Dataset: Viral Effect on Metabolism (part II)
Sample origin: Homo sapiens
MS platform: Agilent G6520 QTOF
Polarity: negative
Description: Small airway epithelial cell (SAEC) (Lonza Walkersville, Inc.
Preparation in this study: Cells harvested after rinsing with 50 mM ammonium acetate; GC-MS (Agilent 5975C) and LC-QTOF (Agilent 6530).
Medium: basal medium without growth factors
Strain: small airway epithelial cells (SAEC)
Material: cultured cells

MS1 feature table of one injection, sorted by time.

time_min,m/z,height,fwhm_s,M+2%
2.51,132.936,1.6e3,40,-
2.51,730.954,1.3e3,7,-
2.51,244.984,9.6e2,11,-
2.51,680.952,9.5e2,7,-
2.52,373.114,1.2e3,7,-
2.54,630.958,1.3e3,9,-
2.54,210.918,1.1e3,8,-
2.54,908.051,8.6e2,68,-
2.56,274.053,1.0e3,6,-
2.59,580.960,1.4e3,15,-
2.59,465.336,8.2e2,15,-
2.61,263.046,1.6e3,6,-
2.61,530.964,1.5e3,15,-
2.61,479.354,8.2e2,7,-
2.61,493.369,8.1e2,15,-
2.61,228.201,8.0e2,7,-
2.62,347.011,1.0e3,29,-
2.62,423.294,7.6e2,17,-
2.64,194.985,1.5e3,20,-
2.64,286.045,8.5e2,11,-
2.66,212.074,9.5e2,36,-
2.66,236.181,8.6e2,16,-
2.67,126.030,1.6e3,10,-
2.67,258.921,1.2e3,56,-
2.67,244.986,1.1e3,26,-
2.67,249.975,8.0e2,19,-
2.69,176.927,8.5e2,23,-
2.71,409.277,1.2e3,24,-
2.71,287.094,1.1e3,17,-
2.71,341.024,9.5e2,35,-
2.71,381.240,8.0e2,20,-
2.72,269.044,1.1e3,12,-
2.72,395.260,1.1e3,24,-
2.72,307.014,1.1e3,32,-
2.74,254.137,7.9e2,20,-
2.76,287.051,1.6e3,19,-
2.76,165.021,1.0e3,67,-
2.76,262.075,8.9e2,10,-
2.77,413.104,1.2e3,18,-
2.79,407.273,7.9e2,13,-
